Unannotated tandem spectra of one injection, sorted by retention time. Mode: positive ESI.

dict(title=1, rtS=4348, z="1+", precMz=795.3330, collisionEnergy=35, m_z=[409.2844, 616.8436, 656.4991, 662.7729, 667.7581, 722.9912, 734.9077, 762.4581, 776.4050, 777.4108], y=[59.8, 18.9, 21.1, 19.2, 17.1, 29.3, 28.7, 18.3, 92.8, 100.0])

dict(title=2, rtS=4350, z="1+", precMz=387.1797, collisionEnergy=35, m_z=[119.0581, 126.9476, 128.0432, 232.9649, 263.0089, 263.9841, 266.1365, 281.0925, 282.2273, 370.3508], y=[39.2, 49.4, 21.7, 21.4, 45.8, 31.5, 38.7, 100.0, 78.0, 26.3])

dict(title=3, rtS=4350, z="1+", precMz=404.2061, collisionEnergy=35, m_z=[275.1714, 345.1196, 358.3022, 359.3636, 369.0976, 370.3139, 376.3387, 377.4084, 386.6670, 388.2485], y=[9.9, 5.1, 5.6, 6.9, 12.8, 5.7, 7.2, 14.5, 36.2, 100.0])

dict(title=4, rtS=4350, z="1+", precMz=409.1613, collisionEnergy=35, m_z=[289.1808, 348.2692, 349.2623, 363.2953, 372.2492, 373.3848, 374.3104, 379.2601, 390.3013, 391.3493], y=[100.0, 18.4, 12.3, 7.1, 73.6, 35.7, 6.5, 9.9, 95.4, 77.8])

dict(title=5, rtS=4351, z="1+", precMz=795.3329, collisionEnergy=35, m_z=[409.3422, 536.2895, 565.8507, 599.8322, 633.8770, 714.7551, 759.3962, 776.5747, 777.5729, 780.5262], y=[100.0, 11.4, 11.2, 11.5, 34.5, 17.5, 25.0, 19.8, 54.9, 11.0])

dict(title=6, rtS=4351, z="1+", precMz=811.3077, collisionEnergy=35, m_z=[400.2582, 458.0618, 620.2923, 693.3369, 724.6005, 739.6641, 748.6235, 780.8091, 795.4094, 796.4528], y=[26.3, 30.4, 26.2, 30.4, 25.4, 28.7, 25.6, 25.1, 100.0, 36.4])

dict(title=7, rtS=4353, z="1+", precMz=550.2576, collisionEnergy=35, m_z=[179.0640, 403.2662, 421.0677, 475.2972, 532.3262], y=[2.5, 100.0, 8.2, 8.9, 3.3])

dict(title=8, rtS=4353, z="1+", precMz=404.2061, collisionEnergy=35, m_z=[211.0961, 275.2830, 276.2981, 359.3271, 360.2267, 369.2428, 370.2948, 377.4327, 387.4145, 388.2231], y=[5.3, 4.1, 5.8, 4.5, 3.4, 7.4, 6.0, 16.8, 94.7, 100.0])

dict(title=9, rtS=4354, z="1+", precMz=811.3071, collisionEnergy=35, m_z=[349.1160, 363.0070, 523.4534, 529.0994, 689.7125, 715.3295, 738.2681, 777.5873, 794.4882, 795.6364], y=[23.1, 22.0, 29.7, 38.7, 26.9, 24.1, 21.7, 26.0, 66.4, 100.0])

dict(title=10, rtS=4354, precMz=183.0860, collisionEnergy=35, m_z=[68.9349, 98.9554, 111.0203, 129.0215, 141.9885, 146.9808, 164.9956], y=[4.3, 2.9, 3.5, 11.0, 3.2, 58.5, 100.0])

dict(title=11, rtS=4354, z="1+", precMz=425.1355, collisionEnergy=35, m_z=[237.2974, 285.3380, 365.2994, 368.0755, 379.1736, 381.2280, 405.4449, 407.3928, 408.2461, 417.3143], y=[22.1, 42.7, 92.5, 38.3, 45.7, 32.4, 20.7, 100.0, 77.9, 21.8])

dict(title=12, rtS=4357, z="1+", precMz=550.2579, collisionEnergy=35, m_z=[403.2751, 421.1920, 475.3589, 532.3510], y=[100.0, 7.5, 8.7, 2.3])

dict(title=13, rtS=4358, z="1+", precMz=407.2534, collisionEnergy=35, m_z=[260.1850, 261.2806, 278.2940, 326.3472, 347.3880, 362.3069, 371.3266, 372.2716, 389.2732, 390.2466], y=[11.0, 3.2, 4.7, 7.0, 3.8, 3.1, 100.0, 36.1, 62.8, 41.5])

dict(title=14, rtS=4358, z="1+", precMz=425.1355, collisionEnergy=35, m_z=[227.2503, 343.2715, 351.3444, 365.3204, 367.4132, 379.4069, 381.3330, 394.4535, 407.3117, 408.4054], y=[11.2, 14.5, 18.2, 20.2, 18.8, 36.8, 14.2, 26.6, 100.0, 56.2])

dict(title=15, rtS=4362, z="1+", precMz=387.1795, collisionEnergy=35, m_z=[119.0313, 127.0463, 232.9339, 245.1147, 263.0330, 265.2097, 281.1801, 296.2951, 368.8174, 369.4505], y=[31.2, 43.6, 18.2, 13.9, 60.1, 31.8, 100.0, 17.0, 13.7, 14.6])

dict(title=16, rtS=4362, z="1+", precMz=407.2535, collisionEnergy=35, m_z=[260.1878, 261.3216, 278.3325, 326.3789, 354.2397, 362.3266, 371.3158, 372.3039, 389.2762, 390.2986], y=[9.9, 3.4, 4.8, 8.2, 5.1, 3.0, 100.0, 35.8, 63.7, 42.2])

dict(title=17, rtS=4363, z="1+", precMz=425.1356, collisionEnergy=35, m_z=[147.0994, 172.9875, 225.0750, 226.0609, 365.3752, 378.3568, 379.4151, 381.2805, 406.2281, 407.3218], y=[16.5, 9.9, 20.0, 15.2, 18.2, 100.0, 21.9, 14.8, 76.2, 44.2])

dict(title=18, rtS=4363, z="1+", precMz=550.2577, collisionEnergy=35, m_z=[403.2772, 421.2431, 475.2737, 532.3793], y=[100.0, 7.4, 7.1, 2.6])

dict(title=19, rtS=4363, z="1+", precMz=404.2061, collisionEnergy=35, m_z=[192.8980, 274.0855, 341.1602, 358.3455, 369.2826, 375.3447, 385.4579, 386.4417, 387.1270, 394.7744], y=[3.0, 5.9, 3.5, 3.2, 4.7, 4.1, 14.1, 32.5, 100.0, 3.0])

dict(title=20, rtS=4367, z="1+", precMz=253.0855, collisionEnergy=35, m_z=[128.9814, 151.0494, 152.0118, 169.1748, 179.0564, 185.1602, 197.1390, 217.1371, 225.0986, 238.0454], y=[8.5, 100.0, 6.6, 3.7, 3.6, 3.6, 7.7, 3.1, 10.8, 12.5])

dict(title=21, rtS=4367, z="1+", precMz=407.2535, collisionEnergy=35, m_z=[260.2274, 261.2441, 278.2693, 343.3212, 347.3019, 354.2890, 371.3450, 372.3939, 389.2824, 390.2722], y=[12.3, 3.0, 4.6, 3.9, 3.1, 3.5, 100.0, 38.7, 68.8, 43.5])

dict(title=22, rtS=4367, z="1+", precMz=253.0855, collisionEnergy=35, m_z=[128.9576, 151.0057, 151.9460, 167.2014, 168.9905, 225.1340, 226.1335, 236.2664, 238.1761, 239.1449], y=[10.4, 100.0, 12.0, 3.5, 3.5, 8.2, 4.7, 3.6, 15.1, 5.1])

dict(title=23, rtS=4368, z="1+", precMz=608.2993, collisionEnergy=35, m_z=[403.2924, 421.1127, 533.2682], y=[100.0, 3.2, 2.4])

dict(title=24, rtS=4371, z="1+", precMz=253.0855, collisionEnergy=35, m_z=[129.0180, 151.0263, 152.0174, 169.1380, 179.2017, 197.2237, 225.1376, 238.1333], y=[9.1, 100.0, 7.3, 2.1, 2.1, 2.5, 10.2, 19.8])

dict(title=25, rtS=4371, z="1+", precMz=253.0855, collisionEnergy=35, m_z=[128.9914, 150.9484, 152.0669, 169.1605, 185.1602, 197.1883, 225.2559, 226.1092, 238.1008, 239.1727], y=[16.2, 100.0, 12.7, 4.0, 5.2, 5.3, 12.9, 3.4, 17.0, 6.4])

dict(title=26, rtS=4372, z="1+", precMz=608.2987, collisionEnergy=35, m_z=[403.2717, 404.2697, 421.1138], y=[100.0, 21.9, 4.9])

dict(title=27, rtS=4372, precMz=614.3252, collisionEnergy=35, m_z=[451.4803, 485.1911, 541.3983, 554.2021, 555.0373, 568.1346, 587.1575, 595.3876, 596.5342, 604.6116], y=[27.8, 35.4, 35.1, 39.1, 29.7, 33.5, 31.7, 51.9, 100.0, 47.9])

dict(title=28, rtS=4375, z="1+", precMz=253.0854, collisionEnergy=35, m_z=[128.8712, 151.0355, 151.8842, 167.0784, 170.1547, 180.1367, 183.1304, 225.0419, 237.9819, 239.0198], y=[7.4, 100.0, 11.4, 2.9, 2.2, 2.9, 2.3, 10.6, 12.1, 5.4])

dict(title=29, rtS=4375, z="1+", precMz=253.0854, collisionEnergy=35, m_z=[129.0107, 129.9124, 150.9921, 152.0164, 197.0922, 225.1436, 238.1064, 239.0514], y=[10.2, 3.4, 100.0, 20.7, 4.0, 11.1, 24.0, 9.2])

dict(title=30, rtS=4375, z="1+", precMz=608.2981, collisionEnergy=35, m_z=[403.2526, 421.2695, 533.3128], y=[100.0, 2.6, 2.3])

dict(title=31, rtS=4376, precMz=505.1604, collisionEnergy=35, m_z=[251.2046, 253.1593, 308.0332, 367.3831, 419.3727, 459.2464, 465.0702, 486.5497, 487.4770, 496.2944], y=[18.8, 98.3, 22.7, 18.0, 25.1, 30.5, 18.4, 100.0, 65.2, 16.8])

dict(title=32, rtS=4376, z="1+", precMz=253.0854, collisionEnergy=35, m_z=[129.0935, 130.1045, 151.0969, 152.0257, 152.9950, 186.0927, 198.1136, 226.1962, 238.2197, 239.0519], y=[13.4, 11.8, 80.3, 100.0, 19.5, 6.4, 7.8, 13.1, 6.0, 19.5])

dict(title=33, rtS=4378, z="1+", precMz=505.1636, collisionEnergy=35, m_z=[253.2277, 276.9821, 322.8731, 411.6799, 429.2122, 430.6999, 440.2232, 459.3324, 486.7314, 487.5325], y=[100.0, 9.8, 8.3, 11.1, 14.3, 21.7, 9.5, 13.2, 30.3, 38.1])

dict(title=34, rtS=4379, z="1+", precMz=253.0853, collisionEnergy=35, m_z=[128.9520, 130.0873, 150.9700, 152.0079, 153.0558, 226.0963, 227.1786, 237.1248, 239.1416, 240.1759], y=[13.5, 11.7, 89.2, 100.0, 21.4, 17.6, 10.8, 9.6, 26.4, 6.9])

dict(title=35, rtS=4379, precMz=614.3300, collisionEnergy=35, m_z=[397.3538, 488.2288, 513.8942, 517.9337, 539.4505, 540.3340, 548.9758, 595.5810, 596.4742, 604.2712], y=[38.1, 36.9, 23.4, 24.9, 24.7, 21.0, 47.9, 100.0, 97.4, 22.2])

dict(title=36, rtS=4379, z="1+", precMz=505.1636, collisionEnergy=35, m_z=[253.1133, 254.1255, 376.3867, 397.9338, 410.1559, 448.2696, 460.0415, 487.4085, 488.4214, 489.4209], y=[72.9, 39.1, 26.9, 23.2, 42.8, 22.7, 21.7, 52.0, 100.0, 23.6])

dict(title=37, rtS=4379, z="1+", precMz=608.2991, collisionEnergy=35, m_z=[403.2901, 404.2500, 421.1249], y=[100.0, 20.6, 4.4])

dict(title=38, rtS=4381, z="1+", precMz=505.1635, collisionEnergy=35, m_z=[245.1478, 253.1638, 376.2824, 431.7252, 459.1316, 461.2923, 486.4297, 487.3441, 488.2974, 495.8255], y=[7.7, 100.0, 13.1, 6.9, 6.2, 7.4, 12.1, 24.2, 7.4, 6.9])

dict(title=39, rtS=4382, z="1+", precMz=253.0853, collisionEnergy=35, m_z=[129.8906, 150.9666, 152.0398, 153.0170, 179.9752, 182.9895, 225.9538, 237.0880, 239.0618, 240.1678], y=[12.4, 98.0, 100.0, 36.2, 8.6, 8.4, 22.4, 13.2, 31.1, 11.4])

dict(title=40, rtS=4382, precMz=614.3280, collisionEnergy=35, m_z=[341.1067, 425.8294, 487.8528, 525.3819, 539.9291, 568.1302, 570.3130, 584.0260, 590.8654, 596.2838], y=[21.7, 17.7, 27.8, 15.7, 22.4, 31.2, 18.2, 19.0, 17.1, 100.0])

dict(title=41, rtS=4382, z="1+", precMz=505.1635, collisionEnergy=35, m_z=[253.0741, 254.1519, 276.0349, 376.2988, 377.4532, 380.7061, 398.2981, 460.2749, 487.4003, 488.4545], y=[61.0, 100.0, 9.7, 25.0, 9.9, 19.8, 27.2, 9.6, 38.0, 57.4])

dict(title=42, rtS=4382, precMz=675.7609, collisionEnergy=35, m_z=[311.2005, 312.1492, 421.3006, 423.1596, 513.3287, 514.6060, 623.1469, 639.4339, 657.3417, 658.5034], y=[20.3, 15.4, 15.0, 23.9, 54.7, 15.4, 24.1, 18.6, 100.0, 51.5])

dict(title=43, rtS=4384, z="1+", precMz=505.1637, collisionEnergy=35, m_z=[245.2218, 253.1129, 254.0807, 376.2376, 377.3428, 379.9843, 470.3333, 477.3637, 487.5283, 488.3603], y=[14.1, 98.2, 100.0, 31.4, 14.3, 24.2, 16.2, 17.8, 60.4, 34.7])

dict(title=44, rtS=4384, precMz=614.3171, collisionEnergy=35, m_z=[457.6748, 485.3559, 487.5316, 488.4167, 515.9594, 568.1825, 595.6580, 596.4844, 597.3964, 605.2117], y=[37.5, 31.4, 70.3, 55.3, 48.9, 57.6, 77.0, 100.0, 44.8, 77.1])

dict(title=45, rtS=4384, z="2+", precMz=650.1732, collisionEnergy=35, m_z=[398.0874, 524.1910], y=[11.6, 100.0])

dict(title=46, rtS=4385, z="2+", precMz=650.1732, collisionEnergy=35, m_z=[271.1103, 398.0359, 524.1890], y=[2.7, 4.3, 100.0])

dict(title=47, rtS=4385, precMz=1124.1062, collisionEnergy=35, m_z=[623.5490, 635.7748, 689.6724, 725.4324, 891.2028, 892.2262, 920.5289, 984.2964, 996.9277, 1105.8562], y=[46.2, 47.1, 52.1, 45.5, 72.7, 89.6, 90.6, 54.0, 100.0, 46.9])

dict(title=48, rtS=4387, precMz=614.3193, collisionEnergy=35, m_z=[253.1549, 362.1418, 433.1194, 487.4291, 488.1763, 567.5334, 582.0656, 586.8515, 595.3931, 596.2376], y=[45.6, 33.0, 24.6, 45.5, 40.9, 23.6, 34.5, 33.0, 100.0, 77.6])

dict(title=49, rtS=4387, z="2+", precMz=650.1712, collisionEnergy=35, m_z=[398.0898, 524.0952], y=[8.4, 100.0])

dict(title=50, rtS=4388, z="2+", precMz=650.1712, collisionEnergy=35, m_z=[398.1558, 524.2151], y=[6.1, 100.0])

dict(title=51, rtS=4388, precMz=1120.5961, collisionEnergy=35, m_z=[679.2865, 715.2908, 768.1302, 802.3648, 858.1289, 913.3719, 930.0610, 955.5582, 1001.8860, 1101.9368], y=[44.0, 36.8, 41.9, 59.6, 40.4, 38.7, 40.3, 99.2, 44.1, 100.0])

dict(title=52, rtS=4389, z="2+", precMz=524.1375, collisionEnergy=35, m_z=[398.3063, 418.2050], y=[100.0, 2.6])

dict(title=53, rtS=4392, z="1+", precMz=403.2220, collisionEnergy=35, m_z=[211.1289, 234.1541, 274.2260, 357.2609, 358.2808, 367.2638, 368.3409, 375.2937, 385.2350, 386.2660], y=[43.5, 14.9, 28.8, 10.7, 9.0, 7.9, 23.8, 31.7, 20.1, 100.0])

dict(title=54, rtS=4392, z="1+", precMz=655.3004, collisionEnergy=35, m_z=[253.2220, 403.2358, 412.1954, 517.1382, 528.7959, 537.3049, 604.4952, 636.4277, 637.5195, 638.6938], y=[22.9, 100.0, 21.1, 19.3, 66.2, 18.1, 25.3, 98.2, 56.7, 19.6])

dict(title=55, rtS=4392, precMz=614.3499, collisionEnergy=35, m_z=[253.1578, 362.0840, 381.2097, 483.4001, 488.6829, 500.4131, 567.4545, 581.4426, 595.6625, 596.4673], y=[19.3, 25.5, 27.6, 19.7, 59.5, 21.9, 26.4, 24.5, 100.0, 99.7])

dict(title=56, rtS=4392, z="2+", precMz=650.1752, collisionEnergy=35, m_z=[271.1400, 398.0400, 524.2852], y=[2.1, 6.2, 100.0])

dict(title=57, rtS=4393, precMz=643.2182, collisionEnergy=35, m_z=[241.2789, 367.1879, 391.0562, 487.2481, 505.1927, 523.1776, 597.5912, 607.2728, 624.4991, 625.2701], y=[10.9, 16.8, 8.5, 100.0, 22.4, 8.7, 8.1, 17.0, 21.3, 65.9])

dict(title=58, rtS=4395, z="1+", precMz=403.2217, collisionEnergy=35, m_z=[211.0461, 234.1578, 274.2129, 340.2653, 357.2224, 358.2854, 368.2804, 375.3813, 385.3190, 386.2940], y=[38.5, 11.0, 23.5, 6.1, 9.6, 8.7, 21.9, 28.1, 20.1, 100.0])

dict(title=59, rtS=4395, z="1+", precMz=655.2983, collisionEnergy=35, m_z=[253.1214, 353.4278, 383.2656, 403.3636, 528.6861, 529.3170, 533.5831, 622.3887, 636.5945, 637.5233], y=[11.0, 10.8, 10.8, 94.4, 27.0, 18.2, 12.4, 12.8, 100.0, 28.7])

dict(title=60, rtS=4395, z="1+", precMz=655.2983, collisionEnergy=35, m_z=[263.2908, 401.4062, 403.4424, 404.2345, 529.3342, 596.2808, 597.4501, 623.1188, 637.4777, 639.4946], y=[14.4, 15.8, 100.0, 30.3, 19.3, 19.4, 18.7, 21.3, 97.5, 21.5])

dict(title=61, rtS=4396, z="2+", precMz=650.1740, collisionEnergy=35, m_z=[352.0978, 398.0294, 524.1871, 604.0731], y=[2.1, 16.4, 100.0, 2.1])

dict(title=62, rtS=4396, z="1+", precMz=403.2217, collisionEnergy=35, m_z=[211.0609, 234.0926, 274.2052, 358.3347, 368.3231, 375.3202, 376.3661, 385.4544, 386.3081, 387.2778], y=[53.3, 12.5, 34.3, 12.4, 22.1, 24.0, 12.4, 25.2, 100.0, 41.3])

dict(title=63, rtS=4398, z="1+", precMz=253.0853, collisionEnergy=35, m_z=[105.0289, 128.9820, 150.9897, 152.0249, 178.9814, 183.1042, 185.1446, 197.0641, 225.0861, 238.0504], y=[4.2, 9.2, 100.0, 9.7, 4.6, 3.5, 4.1, 7.1, 8.8, 13.2])

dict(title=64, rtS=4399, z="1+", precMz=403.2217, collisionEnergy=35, m_z=[211.0462, 234.1519, 274.1605, 357.2267, 358.2727, 367.4353, 368.3588, 375.2526, 385.2519, 386.2585], y=[43.2, 13.2, 33.3, 11.9, 7.0, 7.2, 22.6, 28.3, 17.9, 100.0])

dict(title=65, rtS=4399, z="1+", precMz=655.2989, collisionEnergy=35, m_z=[403.3810, 492.8719, 509.1284, 529.1405, 567.2578, 610.6539, 622.6271, 626.4523, 636.4897, 637.4105], y=[100.0, 15.0, 17.1, 22.9, 18.7, 18.6, 17.3, 14.2, 93.4, 67.6])

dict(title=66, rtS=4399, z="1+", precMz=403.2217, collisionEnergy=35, m_z=[211.0343, 234.1080, 274.1913, 275.2215, 358.3067, 368.2550, 375.3078, 385.4178, 386.2895, 387.3602], y=[53.4, 13.9, 34.8, 11.2, 13.7, 26.5, 29.0, 25.2, 100.0, 39.1])

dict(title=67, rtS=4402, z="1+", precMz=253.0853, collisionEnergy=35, m_z=[128.9695, 151.0494, 152.0314, 167.1454, 178.9344, 194.0866, 197.0574, 225.1512, 226.1548, 238.1208], y=[11.5, 100.0, 9.9, 5.4, 3.3, 2.7, 5.7, 4.5, 3.1, 14.0])

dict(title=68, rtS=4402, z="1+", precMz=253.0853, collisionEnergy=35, m_z=[129.1009, 150.9556, 152.0404, 179.0332, 197.1709, 225.1133, 237.0150, 238.1490, 239.1279], y=[8.0, 100.0, 17.9, 3.3, 5.4, 14.4, 3.7, 20.4, 7.0])

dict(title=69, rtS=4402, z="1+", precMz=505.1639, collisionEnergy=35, m_z=[253.1077, 277.3152, 317.0595, 332.8614, 376.2320, 443.3558, 459.1567, 486.5428, 487.2542, 488.2654], y=[100.0, 4.8, 5.0, 4.7, 11.2, 4.5, 6.3, 5.7, 31.5, 4.5])

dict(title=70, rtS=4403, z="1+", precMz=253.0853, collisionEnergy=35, m_z=[129.0289, 129.9876, 150.9696, 151.9790, 153.0644, 197.9657, 226.1147, 227.1560, 237.1165, 239.1767], y=[11.0, 12.0, 86.6, 100.0, 33.0, 13.7, 20.3, 6.7, 7.3, 24.3])

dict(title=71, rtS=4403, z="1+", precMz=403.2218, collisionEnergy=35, m_z=[211.0557, 234.0952, 274.1757, 358.2754, 368.3348, 375.3188, 376.3098, 385.4305, 386.2979, 387.2401], y=[52.7, 16.7, 33.1, 13.5, 25.4, 27.6, 15.5, 24.5, 100.0, 54.3])

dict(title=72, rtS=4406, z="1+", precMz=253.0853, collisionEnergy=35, m_z=[129.0404, 151.0500, 152.0064, 156.0532, 166.1570, 197.2463, 210.9211, 225.2126, 235.2140, 238.0394], y=[10.4, 100.0, 15.6, 2.9, 4.5, 4.6, 3.2, 3.6, 3.0, 12.2])

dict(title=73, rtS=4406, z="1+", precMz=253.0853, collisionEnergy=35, m_z=[129.0944, 150.9882, 152.0932, 197.1420, 225.0925, 238.0431], y=[9.6, 100.0, 11.2, 4.0, 10.8, 22.6])

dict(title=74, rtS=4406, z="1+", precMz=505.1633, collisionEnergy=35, m_z=[253.1293, 373.3525, 376.2178, 432.4101, 441.7592, 444.3921, 445.3089, 459.3691, 486.4372, 487.3810], y=[100.0, 11.7, 17.6, 12.7, 16.7, 12.2, 12.3, 19.2, 28.9, 62.8])

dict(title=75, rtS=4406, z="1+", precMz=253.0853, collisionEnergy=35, m_z=[129.0641, 130.0142, 150.9866, 152.0856, 153.0009, 179.1539, 198.2107, 226.1828, 239.0551, 240.2282], y=[7.4, 14.6, 83.3, 100.0, 32.6, 9.4, 5.6, 16.1, 36.5, 6.6])

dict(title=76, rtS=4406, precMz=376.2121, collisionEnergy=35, m_z=[127.9754, 146.0364, 357.3229, 358.2521, 359.3572], y=[13.0, 100.0, 3.0, 15.0, 4.2])

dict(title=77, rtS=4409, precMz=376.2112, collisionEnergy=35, m_z=[117.9760, 127.9963, 145.9420, 246.2015, 357.1112, 358.2431, 359.3589], y=[2.6, 14.2, 100.0, 2.0, 2.5, 11.0, 2.1])

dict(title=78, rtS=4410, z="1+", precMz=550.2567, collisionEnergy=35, m_z=[327.1989, 403.2658, 421.1172, 475.2563, 532.2675], y=[3.0, 100.0, 8.4, 8.9, 3.0])

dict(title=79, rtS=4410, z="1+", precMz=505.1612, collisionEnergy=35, m_z=[253.1232, 342.1766, 409.1336, 431.1670, 440.0002, 469.6864, 486.4428, 487.3838, 488.3670, 495.5950], y=[97.9, 28.3, 23.2, 37.7, 47.6, 37.4, 80.3, 100.0, 34.5, 25.6])

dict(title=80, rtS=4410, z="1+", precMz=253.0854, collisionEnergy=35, m_z=[130.0628, 150.9342, 151.9962, 152.9251, 168.1076, 198.1175, 225.8963, 237.1495, 239.0110, 240.2091], y=[21.5, 92.4, 100.0, 25.5, 8.1, 13.7, 26.1, 20.6, 32.8, 14.5])

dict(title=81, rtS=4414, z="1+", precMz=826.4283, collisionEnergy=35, m_z=[500.5438, 501.4866, 568.5463, 612.5630, 630.4553, 648.4278, 687.5060, 746.5125, 790.5557, 808.5762], y=[12.0, 23.6, 12.7, 36.2, 12.5, 15.2, 10.0, 13.9, 58.2, 100.0])

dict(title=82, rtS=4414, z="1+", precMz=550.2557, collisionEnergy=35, m_z=[179.0263, 327.1925, 403.2889, 421.1187, 475.3035, 532.3602], y=[2.2, 3.5, 100.0, 8.1, 10.4, 2.5])

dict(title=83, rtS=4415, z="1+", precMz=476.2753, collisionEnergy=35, m_z=[335.2771, 458.1963], y=[100.0, 5.9])

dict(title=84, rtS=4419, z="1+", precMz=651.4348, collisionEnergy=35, m_z=[271.0890, 425.3018, 519.2689, 601.4137, 619.4199, 633.4167], y=[6.9, 7.5, 4.3, 27.0, 5.2, 100.0])

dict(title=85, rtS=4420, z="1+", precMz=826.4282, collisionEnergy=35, m_z=[483.5389, 500.5464, 501.5056, 568.6085, 612.5519, 630.4723, 648.4470, 746.7045, 790.5853, 808.5202], y=[9.7, 12.9, 27.6, 14.3, 34.5, 14.6, 16.9, 11.0, 58.9, 100.0])

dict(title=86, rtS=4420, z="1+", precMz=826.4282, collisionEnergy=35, m_z=[501.4667, 568.5240, 612.4866, 613.5217, 630.3855, 648.3807, 790.5397, 791.6052, 808.5626, 809.5381], y=[30.0, 12.9, 41.4, 13.2, 14.8, 16.3, 60.3, 21.0, 100.0, 46.1])

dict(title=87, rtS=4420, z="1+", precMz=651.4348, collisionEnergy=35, m_z=[425.3118, 601.4682, 602.4611, 619.3039, 620.3318, 633.4583, 634.4409], y=[6.7, 23.6, 9.2, 6.0, 2.0, 100.0, 32.0])

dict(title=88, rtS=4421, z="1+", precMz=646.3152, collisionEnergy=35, m_z=[309.1575, 313.1475, 370.2596, 371.3453, 396.4030, 398.3451, 414.2509, 499.3726, 517.4073, 571.4949], y=[63.9, 37.4, 22.6, 21.0, 19.9, 14.5, 39.8, 78.1, 100.0, 20.6])

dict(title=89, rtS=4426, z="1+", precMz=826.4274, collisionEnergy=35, m_z=[500.5423, 501.4666, 568.5137, 612.4852, 630.5145, 648.3985, 687.5118, 746.5784, 790.5583, 808.5140], y=[10.1, 24.0, 13.6, 37.2, 11.9, 12.5, 10.3, 13.2, 52.0, 100.0])

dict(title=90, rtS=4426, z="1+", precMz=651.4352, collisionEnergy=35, m_z=[425.3210, 601.4550, 602.5268, 619.2767, 633.4518, 634.5204], y=[6.7, 21.1, 7.4, 5.6, 100.0, 27.0])

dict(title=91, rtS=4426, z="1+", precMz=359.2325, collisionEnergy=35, m_z=[193.0506, 205.1128, 272.2128, 276.2133, 282.1978, 300.2271, 314.2683, 324.3744, 341.2662, 342.2667], y=[6.4, 11.0, 19.5, 4.8, 4.1, 70.3, 3.9, 10.2, 35.2, 100.0])

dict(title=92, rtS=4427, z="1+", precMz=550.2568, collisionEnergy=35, m_z=[179.0841, 403.2491, 421.2844, 475.3087, 532.3274], y=[2.2, 100.0, 8.4, 8.8, 2.6])

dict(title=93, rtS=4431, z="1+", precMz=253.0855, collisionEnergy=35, m_z=[128.9928, 150.9703, 152.0863, 166.9728, 169.1319, 179.0244, 197.2413, 225.2503, 235.1422, 238.0121], y=[4.9, 100.0, 7.3, 4.9, 3.8, 3.1, 7.5, 9.5, 4.0, 11.2])

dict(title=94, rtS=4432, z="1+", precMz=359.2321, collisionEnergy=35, m_z=[193.0399, 205.0895, 272.1951, 276.2743, 282.3026, 296.3349, 300.2120, 324.2529, 341.3853, 342.2953], y=[5.7, 10.2, 23.6, 4.8, 5.0, 4.0, 73.5, 12.5, 40.2, 100.0])

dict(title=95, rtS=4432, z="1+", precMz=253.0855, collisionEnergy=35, m_z=[129.0499, 150.9629, 151.9976, 167.1373, 197.1374, 225.0675, 235.1412, 236.1804, 237.9847, 239.1123], y=[9.4, 100.0, 20.3, 4.8, 3.6, 11.9, 4.0, 4.0, 23.3, 4.4])

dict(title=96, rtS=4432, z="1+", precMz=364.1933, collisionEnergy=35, m_z=[121.9182, 131.9016, 243.0757, 275.2012, 320.1446, 345.2749, 346.3121], y=[100.0, 6.4, 36.2, 24.6, 3.1, 3.9, 11.8])

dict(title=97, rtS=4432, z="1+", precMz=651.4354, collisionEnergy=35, m_z=[271.0668, 425.2673, 519.1713, 601.4993, 619.4208, 633.4354], y=[17.5, 7.3, 11.2, 24.2, 3.9, 100.0])

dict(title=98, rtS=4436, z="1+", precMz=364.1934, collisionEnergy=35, m_z=[121.9393, 243.2065, 275.1007, 346.2131, 346.8523], y=[100.0, 33.3, 22.7, 7.8, 2.2])

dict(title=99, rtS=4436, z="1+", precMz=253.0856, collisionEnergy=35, m_z=[129.0169, 151.0856, 152.0038, 166.9903, 179.0730, 210.2595, 225.1898, 234.9896, 238.1855, 239.1252], y=[8.8, 100.0, 7.0, 7.9, 5.2, 3.8, 14.4, 4.5, 18.0, 6.6])

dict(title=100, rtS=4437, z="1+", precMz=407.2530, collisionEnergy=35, m_z=[320.2545, 331.3233, 345.2854, 347.3220, 362.6544, 363.3466, 372.3649, 375.3522, 389.3239, 390.4182], y=[71.2, 25.9, 15.1, 2.1, 3.3, 10.4, 3.9, 10.6, 100.0, 7.8])

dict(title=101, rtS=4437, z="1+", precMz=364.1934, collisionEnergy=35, m_z=[121.9306, 123.0311, 243.1496, 244.2297, 275.1595, 276.2262, 346.2989, 347.2486], y=[100.0, 4.4, 28.6, 7.0, 19.5, 4.1, 8.2, 2.9])

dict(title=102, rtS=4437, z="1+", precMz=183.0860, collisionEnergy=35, m_z=[69.0171, 98.9971, 110.9876, 129.0042, 141.9670, 146.9672, 164.9630], y=[3.9, 2.5, 3.5, 10.6, 5.1, 61.3, 100.0])

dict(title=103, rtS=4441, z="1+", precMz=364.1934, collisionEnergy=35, m_z=[121.9615, 243.1440, 275.1756, 320.3263, 346.3958], y=[100.0, 32.5, 22.3, 2.1, 7.8])

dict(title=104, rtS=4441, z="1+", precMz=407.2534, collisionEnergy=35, m_z=[288.3340, 320.2343, 331.3819, 345.2896, 363.3122, 372.2673, 375.2435, 389.2906, 390.2942], y=[2.1, 81.7, 24.3, 15.7, 14.9, 2.9, 10.4, 100.0, 8.2])

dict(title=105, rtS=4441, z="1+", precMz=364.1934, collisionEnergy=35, m_z=[121.9640, 122.9577, 243.1324, 244.1763, 275.1878, 276.2225, 346.2441, 347.1641], y=[100.0, 3.3, 30.0, 4.4, 19.9, 3.9, 7.5, 2.8])

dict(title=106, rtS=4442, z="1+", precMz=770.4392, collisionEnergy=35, m_z=[623.4735, 627.7973, 651.5215, 652.5768, 706.7864, 725.7326, 734.3738, 738.8956, 751.6596, 752.6678], y=[86.5, 43.4, 37.9, 32.6, 34.3, 46.6, 58.1, 59.6, 56.2, 100.0])

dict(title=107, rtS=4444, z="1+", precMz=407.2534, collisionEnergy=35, m_z=[288.1819, 320.2710, 331.2994, 345.2905, 363.3169, 372.3658, 375.2724, 389.3124, 390.2304], y=[3.2, 81.1, 27.5, 15.2, 14.6, 2.4, 11.8, 100.0, 7.8])

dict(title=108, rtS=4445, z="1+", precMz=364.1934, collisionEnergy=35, m_z=[121.9340, 122.9604, 243.1097, 244.2198, 275.1466, 276.1678, 346.3862, 347.3905], y=[100.0, 4.4, 31.3, 7.1, 20.4, 5.4, 6.8, 2.6])

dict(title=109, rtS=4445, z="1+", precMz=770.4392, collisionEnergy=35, m_z=[363.0246, 407.2319, 492.1061, 623.5357, 644.3251, 706.8021, 724.4557, 732.5026, 752.3750, 753.6157], y=[34.7, 34.5, 77.6, 62.1, 34.8, 41.6, 40.1, 34.6, 100.0, 56.4])

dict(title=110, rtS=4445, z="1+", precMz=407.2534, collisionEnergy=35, m_z=[320.2796, 321.3427, 345.2969, 346.3039, 347.2509, 363.3506, 372.1829, 375.2419, 389.3227, 390.3006], y=[100.0, 21.3, 44.3, 13.0, 13.3, 20.1, 17.7, 25.2, 55.5, 62.8])

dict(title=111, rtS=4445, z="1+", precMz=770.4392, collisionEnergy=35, m_z=[495.1746, 650.5991, 676.3688, 681.9041, 700.8946, 719.5330, 730.8780, 739.2713, 753.5867, 755.1613], y=[94.2, 48.1, 54.6, 43.6, 48.6, 39.3, 41.2, 63.8, 100.0, 93.6])

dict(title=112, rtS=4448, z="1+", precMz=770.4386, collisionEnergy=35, m_z=[363.8847, 389.3218, 623.6204, 693.4390, 696.5748, 708.2845, 726.3601, 737.5096, 752.3413, 761.7405], y=[86.2, 93.7, 77.3, 64.4, 72.9, 100.0, 56.9, 53.0, 92.6, 88.7])

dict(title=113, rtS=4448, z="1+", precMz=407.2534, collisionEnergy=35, m_z=[320.2316, 321.3578, 345.2928, 346.3160, 347.3213, 363.3431, 372.2758, 375.2477, 390.3163, 391.3341], y=[83.0, 74.0, 39.8, 40.9, 22.2, 39.5, 32.4, 26.0, 100.0, 21.8])

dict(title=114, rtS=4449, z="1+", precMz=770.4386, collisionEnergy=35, m_z=[353.1483, 495.4390, 513.4639, 515.2403, 624.6430, 727.5306, 735.4666, 748.5377, 752.6359, 753.6113], y=[23.7, 25.7, 22.1, 21.5, 34.9, 29.9, 31.6, 33.1, 48.9, 100.0])

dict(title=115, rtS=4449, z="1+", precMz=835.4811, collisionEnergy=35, m_z=[353.3535, 429.2827, 632.3286, 715.7054, 741.7654, 759.4464, 773.5552, 774.6954, 791.5831, 817.4509], y=[15.7, 62.9, 14.1, 31.3, 15.1, 55.2, 16.1, 13.5, 100.0, 63.6])

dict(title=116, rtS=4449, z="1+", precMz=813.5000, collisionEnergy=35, m_z=[513.5016, 526.8891, 585.6241, 639.7640, 733.6849, 762.3529, 779.9900, 794.5754, 795.6262, 796.4445], y=[34.1, 35.6, 27.6, 33.8, 27.6, 21.2, 24.1, 43.4, 100.0, 38.2])

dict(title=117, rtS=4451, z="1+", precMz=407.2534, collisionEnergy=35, m_z=[320.2476, 321.2965, 345.2747, 346.2470, 347.3224, 363.2475, 372.2719, 375.2945, 389.2938, 390.3172], y=[100.0, 21.8, 48.1, 15.6, 17.5, 29.3, 22.0, 21.2, 66.3, 69.7])

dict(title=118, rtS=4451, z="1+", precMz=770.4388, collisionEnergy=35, m_z=[368.0732, 395.3895, 624.5492, 641.6396, 727.7995, 734.6956, 738.5840, 753.1555, 753.7790, 754.6937], y=[22.3, 19.9, 21.1, 22.7, 27.3, 19.7, 16.9, 100.0, 50.2, 36.4])

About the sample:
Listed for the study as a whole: Petroselinum crispum, blank sample
Acquired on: LTQ-FT (Thermo Fisher Scientific)
Sample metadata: tissue: root; cultivar: Paramount; organism: Petroselinum crispum
Data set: LC-MS analysis of parsley
